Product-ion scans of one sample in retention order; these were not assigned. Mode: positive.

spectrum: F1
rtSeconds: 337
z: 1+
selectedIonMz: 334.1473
m_z: [96.9359, 96.9822, 102.0896, 130.0312, 156.0692, 169.0134, 178.0711, 183.9801, 184.0419, 253.8468, 253.8777, 259.2044, 270.2247, 275.8125, 292.1301, 298.3073, 316.1358, 334.1453]
rel: [397, 25, 281, 41, 44, 22, 101, 178, 14, 80, 17, 47, 15, 68, 137, 57, 31, 999]

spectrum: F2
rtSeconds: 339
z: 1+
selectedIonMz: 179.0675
m_z: [65.9392, 72.9353, 95.9713, 96.0090, 96.9207, 96.9601, 96.9983, 98.9346, 112.9695, 112.9866, 113.0203, 120.9495, 120.9801, 121.1588, 122.9455, 133.8834, 138.9618, 145.9591, 152.8991, 152.9120, 162.1255, 165.0655]
rel: [74, 190, 506, 34, 134, 243, 232, 95, 494, 361, 34, 486, 43, 171, 139, 30, 999, 122, 163, 91, 470, 66]

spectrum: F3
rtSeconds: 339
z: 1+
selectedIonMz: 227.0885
m_z: [65.0211, 70.9573, 71.9575, 84.9596, 85.0084, 96.9727, 113.9676, 113.9912, 124.9886, 126.1106, 137.9624, 165.0381, 176.1070, 182.1179, 184.0561, 184.0750, 211.2701]
rel: [270, 436, 757, 701, 38, 399, 454, 86, 999, 126, 879, 131, 563, 718, 143, 37, 245]

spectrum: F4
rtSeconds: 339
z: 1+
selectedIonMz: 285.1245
m_z: [79.0447, 80.0471, 98.9729, 99.0095, 114.0969, 129.0835, 172.8627, 191.1800, 197.0941, 210.8408, 269.8065, 269.8716]
rel: [124, 553, 860, 99, 180, 265, 258, 200, 715, 529, 999, 59]

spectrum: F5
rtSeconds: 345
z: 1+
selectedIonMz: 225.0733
m_z: [72.9369, 110.0489, 110.0918, 118.0733, 140.9586, 192.9566, 195.1013, 202.9193]
rel: [962, 999, 89, 120, 921, 683, 703, 480]

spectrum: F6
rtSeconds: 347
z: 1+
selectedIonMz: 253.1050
m_z: [65.0388, 65.0751, 75.0413, 97.0135, 97.0373, 109.0724, 123.0874, 124.0960, 124.1442, 126.0227, 126.0548, 126.0975, 126.9690, 127.0215, 148.0936, 148.1269, 149.1920, 151.9839, 152.0313, 162.8293, 166.9774, 167.0679, 168.0210, 179.1522, 184.9829, 186.9144, 189.8318, 189.8882, 192.9766, 210.0302, 210.0931, 225.1206, 253.1011]
rel: [542, 37, 53, 221, 44, 141, 96, 225, 13, 183, 22, 25, 372, 18, 166, 26, 38, 260, 11, 82, 190, 253, 462, 29, 56, 137, 206, 22, 124, 278, 11, 180, 999]

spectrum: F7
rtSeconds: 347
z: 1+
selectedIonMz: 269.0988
m_z: [72.9378, 72.9541, 72.9736, 80.9473, 113.0322, 117.9341, 117.9706, 118.0841, 124.9883, 125.0685, 136.0581, 139.9897, 140.0344, 146.0766, 155.0412, 161.9415, 177.0900, 178.9999, 179.0497, 179.0590, 181.8678, 183.9948, 192.9323, 211.0920, 225.1244, 235.1022, 242.1114, 250.9113, 252.1460, 252.9721, 253.0080, 269.0974]
rel: [844, 228, 97, 898, 457, 999, 52, 239, 491, 138, 321, 623, 40, 160, 723, 496, 471, 938, 86, 57, 294, 328, 439, 287, 301, 97, 112, 251, 533, 599, 57, 55]

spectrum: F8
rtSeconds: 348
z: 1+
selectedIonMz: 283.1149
m_z: [83.0829, 83.9091, 83.9245, 84.9580, 108.0551, 114.9469, 115.9557, 125.8798, 127.0861, 127.1167, 128.0115, 136.0590, 136.0942, 156.0568, 156.8671, 157.0348, 157.0965, 162.8299, 164.1371, 172.8596, 180.9743, 192.8789, 201.8562, 201.8948, 205.0054, 207.8284, 209.9690, 225.2641, 237.8055, 239.2183, 240.0850, 250.1310, 266.8807, 266.9182, 267.1566]
rel: [651, 281, 53, 423, 340, 498, 196, 215, 769, 68, 77, 470, 55, 587, 813, 368, 633, 208, 58, 428, 75, 352, 625, 53, 431, 999, 280, 150, 177, 180, 353, 280, 166, 149, 80]

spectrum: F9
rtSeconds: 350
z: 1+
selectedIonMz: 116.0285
m_z: [71.0659, 71.9298, 72.9849, 73.0004]
rel: [97, 999, 376, 85]

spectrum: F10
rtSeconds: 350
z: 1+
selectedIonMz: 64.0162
m_z: [62.0184]
rel: [999]

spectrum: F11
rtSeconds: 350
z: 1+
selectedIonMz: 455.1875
m_z: [131.0679, 139.9773, 154.8870, 241.8775, 261.9833, 262.0407, 311.8902, 314.0980, 342.8562, 342.8768, 344.9076, 344.9325, 345.0435, 361.7570, 361.8125, 361.8519, 370.7873, 383.7276, 390.9721, 391.3022, 391.3780, 391.6533, 419.6525, 436.6594]
rel: [593, 406, 338, 388, 179, 44, 390, 418, 138, 49, 289, 503, 31, 999, 168, 49, 338, 661, 199, 86, 123, 179, 901, 178]

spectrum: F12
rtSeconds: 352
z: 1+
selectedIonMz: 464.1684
m_z: [76.0224, 97.0624, 124.8869, 139.0756, 139.8880, 140.0791, 153.0341, 162.0220, 177.0279, 179.0467, 214.0885, 233.0563, 233.1041, 235.9778, 240.0200, 242.0482, 257.0947, 261.8914, 277.0681, 299.9789, 308.0897, 318.8080, 319.3425, 329.7920, 330.8680, 330.9092, 345.8980, 359.0721, 365.3142, 373.1174, 388.4033, 389.1362, 391.1393, 391.4002, 413.9333, 464.1661]
rel: [210, 167, 108, 999, 80, 464, 215, 143, 167, 546, 314, 59, 342, 38, 227, 122, 73, 285, 158, 52, 403, 97, 118, 245, 296, 47, 259, 122, 132, 66, 99, 132, 163, 78, 57, 349]

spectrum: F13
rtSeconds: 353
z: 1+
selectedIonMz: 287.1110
m_z: [80.0502, 83.9628, 99.0884, 113.9071, 127.8747, 127.9341, 139.0739, 152.0528, 152.1205, 156.8628, 157.0497, 174.8677, 204.8789, 204.9324, 210.1300, 210.1973, 250.8768]
rel: [436, 209, 999, 389, 666, 730, 258, 450, 115, 466, 180, 420, 911, 62, 498, 33, 259]

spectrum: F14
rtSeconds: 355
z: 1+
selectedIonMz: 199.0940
m_z: [62.0593, 62.0951, 72.0419, 72.0906, 74.9294, 74.9483, 84.0428, 94.0628, 94.0879, 101.8493, 102.0530, 102.0903, 111.9824, 113.9626, 114.0962, 114.9802, 115.0153, 120.9483, 122.0613, 122.1057, 124.9230, 124.9594, 129.0132, 131.1327, 142.0803, 180.9180]
rel: [757, 40, 556, 35, 493, 95, 567, 400, 47, 150, 469, 834, 743, 255, 76, 800, 85, 186, 740, 35, 999, 115, 55, 424, 70, 458]

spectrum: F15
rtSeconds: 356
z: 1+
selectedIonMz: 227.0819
m_z: [75.0424, 83.0840, 92.9015, 92.9449, 110.9040, 110.9398, 111.0405, 112.0720, 114.9513, 116.9679, 125.0177, 125.0491, 125.0706, 139.0453, 141.9934, 186.1481, 195.1206, 227.0819]
rel: [279, 725, 533, 30, 518, 35, 470, 368, 999, 598, 990, 109, 40, 500, 217, 46, 155, 316]

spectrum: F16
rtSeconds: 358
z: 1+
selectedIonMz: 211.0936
m_z: [60.9891, 70.0220, 72.9757, 83.9262, 85.9420, 92.9641, 94.0652, 98.9736, 100.9298, 102.9156, 104.9093, 106.9254, 108.9742, 110.0814, 115.0956, 115.9514, 116.9232, 118.9715, 119.1268, 122.9679, 127.0309, 127.9776, 132.9222, 132.9590, 134.9186, 134.9468, 138.8768, 144.9857, 148.9077, 149.9071, 151.0927, 154.9604, 163.1186, 163.1412, 170.0654, 211.0903]
rel: [691, 555, 847, 112, 488, 852, 493, 280, 712, 394, 455, 358, 357, 821, 83, 599, 751, 879, 73, 424, 445, 115, 532, 134, 659, 704, 999, 246, 957, 502, 569, 524, 423, 99, 475, 914]

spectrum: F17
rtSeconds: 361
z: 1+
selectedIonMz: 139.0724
m_z: [68.9797, 69.0689, 69.0965, 90.9140, 92.9624, 97.9692, 98.9581, 98.9838, 100.1371, 100.9311, 100.9749, 108.0350, 121.0375, 121.0504, 121.0643]
rel: [238, 442, 43, 260, 477, 397, 363, 45, 36, 999, 38, 323, 138, 68, 20]

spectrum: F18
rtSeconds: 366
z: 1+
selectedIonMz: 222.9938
m_z: [74.9909, 75.0153, 78.9670, 88.9810, 89.0199, 90.9662, 94.9225, 98.9710, 101.0749, 108.9776, 112.0479, 113.9388, 114.9515, 116.9835, 121.0264, 121.0373, 123.0888, 132.9629, 133.0152, 134.9592, 135.0912, 135.9583, 137.0099, 137.9625, 138.0097, 138.9793, 148.9393, 149.0216, 153.9072, 165.0633, 166.9396, 176.9865, 196.9866, 200.9128, 207.0903, 207.1535]
rel: [270, 26, 194, 616, 43, 206, 197, 76, 52, 51, 162, 326, 419, 110, 256, 270, 229, 999, 29, 305, 95, 125, 310, 641, 119, 46, 234, 443, 66, 162, 235, 430, 93, 45, 260, 32]

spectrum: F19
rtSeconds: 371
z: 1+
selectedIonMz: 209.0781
m_z: [60.9860, 72.9373, 72.9617, 78.9292, 78.9513, 79.0474, 82.0261, 92.9651, 100.9882, 101.0221, 102.9695, 102.9867, 109.9655, 109.9925, 114.9309, 115.0974, 120.8847, 122.9661, 132.8853, 132.9404, 132.9911, 133.8846, 136.9890, 149.0572, 152.9758, 153.0507, 153.0877, 188.9087]
rel: [197, 449, 27, 297, 24, 73, 357, 55, 321, 25, 83, 24, 358, 46, 509, 43, 390, 394, 616, 999, 70, 220, 58, 162, 445, 369, 27, 209]

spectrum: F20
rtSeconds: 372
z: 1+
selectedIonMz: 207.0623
m_z: [71.9341, 72.9364, 90.9773, 97.0730, 101.9193, 114.9290, 116.0018, 120.9549, 121.9898, 128.0308, 130.8886, 132.8853, 132.9387, 133.0005, 133.0960, 136.8802, 137.1641, 139.8798, 143.9317, 149.9032, 150.1429, 151.8727, 151.8921, 151.9219, 154.8795, 164.9099, 164.9241, 164.9789, 166.0853, 176.0681, 184.9642, 192.7859, 207.0644]
rel: [30, 185, 121, 150, 128, 480, 42, 63, 154, 21, 187, 999, 445, 37, 43, 187, 24, 105, 75, 157, 69, 112, 227, 28, 91, 76, 30, 93, 197, 120, 138, 84, 338]

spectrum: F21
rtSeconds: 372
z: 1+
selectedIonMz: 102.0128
m_z: [60.9856, 61.0197, 61.0795, 62.9827]
rel: [999, 27, 43, 317]

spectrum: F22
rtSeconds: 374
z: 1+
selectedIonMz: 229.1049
m_z: [61.0186, 70.9959, 84.9607, 84.9921, 86.0950, 86.1231, 95.0595, 95.0872, 116.9671, 117.0050, 125.9756, 152.9007, 152.9378, 156.8901, 156.9268, 171.0614, 171.1432, 172.1084, 172.1873, 190.8292, 196.1658, 229.1052]
rel: [23, 22, 440, 24, 360, 34, 370, 27, 311, 20, 311, 339, 20, 114, 22, 999, 154, 218, 23, 51, 63, 535]

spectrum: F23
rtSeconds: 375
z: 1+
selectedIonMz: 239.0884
m_z: [72.9415, 74.9303, 74.9482, 80.9467, 80.9835, 84.9403, 84.9580, 96.9411, 96.9928, 97.0365, 104.9129, 110.0933, 114.9528, 115.0003, 126.1229, 127.9536, 139.0056, 139.0569, 148.1121, 148.1369, 189.0234, 189.0782, 198.9300, 198.9689, 207.1479, 207.1935, 223.8717, 224.1062]
rel: [329, 430, 69, 759, 43, 248, 364, 656, 39, 316, 236, 420, 999, 39, 393, 150, 474, 52, 201, 28, 535, 30, 301, 32, 298, 26, 256, 78]

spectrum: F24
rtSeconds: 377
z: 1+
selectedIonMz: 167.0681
m_z: [84.9596, 85.0102, 88.9669, 93.9614, 96.9368, 105.0687, 149.9071]
rel: [999, 23, 24, 121, 213, 137, 77]

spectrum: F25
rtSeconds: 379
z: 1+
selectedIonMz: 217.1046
m_z: [70.9802, 71.0271, 85.0566, 112.9871, 113.0637, 114.9821, 115.0071, 115.0526, 129.9808, 136.9277, 136.9643, 171.0280, 214.8296, 214.9060]
rel: [999, 238, 194, 264, 203, 331, 840, 65, 140, 590, 57, 254, 655, 43]

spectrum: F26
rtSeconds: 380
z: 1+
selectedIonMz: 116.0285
m_z: [60.9859, 61.0191, 70.9610, 72.0796, 73.0449, 74.9993, 75.0413, 76.0062]
rel: [999, 91, 100, 322, 26, 417, 30, 37]

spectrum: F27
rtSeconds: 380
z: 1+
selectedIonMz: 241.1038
m_z: [72.9358, 74.9307, 74.9633, 84.0776, 110.0680, 110.0987, 110.1283, 113.9627, 114.0634, 127.0504, 127.0832, 127.9911, 133.9799, 140.1040, 152.9163, 172.8682, 173.8616, 175.9666, 196.9441, 213.8843, 223.1087, 223.1508, 241.1031]
rel: [733, 600, 35, 54, 999, 113, 53, 64, 364, 450, 31, 362, 48, 324, 162, 732, 328, 319, 63, 360, 200, 57, 85]

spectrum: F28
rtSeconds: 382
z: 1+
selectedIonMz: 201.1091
m_z: [60.9877, 62.0596, 62.0875, 81.0687, 82.0141, 85.0659, 102.0905, 103.0926, 103.1134, 152.9816, 160.8425, 162.8310, 169.0634, 173.8388, 174.8069, 184.9079, 201.1057]
rel: [280, 550, 28, 270, 166, 98, 999, 210, 36, 231, 168, 226, 26, 27, 35, 70, 119]

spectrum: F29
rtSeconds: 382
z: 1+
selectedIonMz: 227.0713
m_z: [80.0463, 80.9806, 80.9897, 113.9627, 119.0919, 125.0650, 125.1230, 128.1049, 135.0789, 140.9864, 150.9106, 155.0162, 155.0489, 155.0699, 156.8651, 171.0605, 183.0768]
rel: [483, 119, 37, 999, 154, 360, 31, 119, 860, 212, 395, 712, 86, 32, 367, 960, 439]

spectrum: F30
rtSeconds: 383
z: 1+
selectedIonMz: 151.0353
m_z: [65.9390, 66.0241, 83.9394, 83.9680, 95.9465, 95.9744, 95.9841, 104.9555, 124.0721, 124.1047]
rel: [364, 135, 893, 54, 999, 149, 66, 611, 799, 67]

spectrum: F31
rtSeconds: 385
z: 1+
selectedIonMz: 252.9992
m_z: [84.0821, 93.0558, 94.9747, 109.0248, 110.9750, 111.0099, 111.8702, 115.9881, 116.0174, 116.0404, 116.9980, 132.9393, 136.8782, 136.9426, 141.9561, 143.0119, 150.8978, 152.0623, 165.9479, 168.9923, 178.9415, 182.8560, 192.1003, 200.9171, 209.9606]
rel: [238, 170, 210, 251, 371, 37, 118, 999, 89, 24, 186, 212, 301, 56, 135, 404, 355, 251, 258, 400, 172, 223, 165, 223, 161]

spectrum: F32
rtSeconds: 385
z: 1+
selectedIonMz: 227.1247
m_z: [72.9357, 72.9617, 72.9736, 76.0929, 81.0698, 81.0931, 81.1075, 126.0660, 141.0476, 141.1033, 150.9075, 169.8662, 210.1586, 227.1231]
rel: [999, 84, 50, 754, 803, 109, 55, 245, 372, 28, 260, 193, 229, 412]

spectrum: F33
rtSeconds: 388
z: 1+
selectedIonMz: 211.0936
m_z: [87.9675, 92.9653, 93.0161, 93.0421, 97.0775, 97.1025, 102.0534, 108.0783, 108.1116, 110.0595, 122.9665, 122.9797, 128.9422, 128.9619, 134.0594, 134.0905, 134.1088, 138.9618, 139.0114, 153.0728, 153.1140, 153.1444, 155.0840, 175.9166, 176.8981, 193.1336, 193.1529]
rel: [410, 624, 23, 104, 400, 30, 265, 531, 33, 437, 123, 52, 255, 67, 999, 124, 52, 485, 22, 766, 74, 37, 276, 73, 723, 455, 121]

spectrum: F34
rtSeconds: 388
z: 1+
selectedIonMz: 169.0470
m_z: [71.9289, 77.0383, 78.9949, 83.0487, 83.0749, 96.9367, 97.9382, 98.1103, 112.1332, 115.9443, 120.9496, 122.9687, 123.0149, 165.1068]
rel: [235, 214, 270, 442, 34, 395, 468, 209, 68, 222, 306, 999, 36, 180]

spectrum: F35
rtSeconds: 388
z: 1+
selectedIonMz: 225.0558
m_z: [66.9833, 67.0076, 82.9568, 83.0208, 96.9356, 97.9358, 113.9627, 119.0495, 120.9923, 123.0102, 123.0420, 123.0681, 131.0484, 145.9099, 145.9631, 167.1165, 185.0100, 185.0720, 185.8831]
rel: [542, 60, 381, 72, 198, 92, 323, 256, 510, 999, 66, 33, 120, 345, 29, 146, 782, 52, 329]

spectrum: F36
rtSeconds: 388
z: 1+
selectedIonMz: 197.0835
m_z: [72.9369, 81.9487, 81.9854, 84.9597, 95.0852, 96.9587, 96.9946, 97.0217, 117.0088, 120.9517, 135.9095, 135.9442, 135.9597, 166.9577]
rel: [129, 674, 42, 340, 228, 260, 554, 44, 42, 463, 999, 77, 61, 442]

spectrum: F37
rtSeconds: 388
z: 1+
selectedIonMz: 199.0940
m_z: [72.9364, 82.0638, 83.0486, 83.0916, 83.9213, 84.1031, 85.9434, 85.9842, 86.0164, 86.0468, 96.9601, 102.0890, 102.1371, 102.9226, 114.1306, 117.0494, 117.9341, 118.0460, 120.9524, 181.2350, 184.1713, 184.2166]
rel: [797, 701, 805, 25, 332, 72, 712, 44, 402, 30, 159, 999, 55, 219, 112, 27, 217, 76, 501, 143, 394, 30]

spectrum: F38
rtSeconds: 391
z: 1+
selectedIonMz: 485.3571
m_z: [136.0613, 136.1187, 184.1705, 184.2219, 184.7789, 185.1725, 185.2205, 201.0308, 201.0585, 216.8360, 287.0986, 305.9934, 331.3404, 400.7733, 408.7615, 410.1889, 411.0147, 449.7609, 450.9755, 451.7375, 456.8013, 485.3578]
rel: [609, 39, 873, 28, 27, 402, 82, 353, 73, 187, 53, 33, 88, 444, 107, 28, 97, 45, 272, 207, 164, 999]

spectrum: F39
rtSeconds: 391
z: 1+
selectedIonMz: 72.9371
m_z: [68.6758]
rel: [999]

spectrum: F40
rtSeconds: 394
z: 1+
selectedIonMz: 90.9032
m_z: [72.3819, 83.9372]
rel: [225, 999]

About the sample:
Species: Homo sapiens
Instrument: 6540 Q-TOF LC/MS
Preparation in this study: Intracellular metabolites extracted with cold acetonitrile/water and methanol:ACN:water; HSS T3 C18 reversed-phase UPLC, Agilent 6540 Q-TOF, positive mode, data-dependent MS/MS.
Sample: material: MAIT cells (CD161+ TCR Va7.2+), intracellular extract; time: 16 h; treatment: unstimulated control
Project: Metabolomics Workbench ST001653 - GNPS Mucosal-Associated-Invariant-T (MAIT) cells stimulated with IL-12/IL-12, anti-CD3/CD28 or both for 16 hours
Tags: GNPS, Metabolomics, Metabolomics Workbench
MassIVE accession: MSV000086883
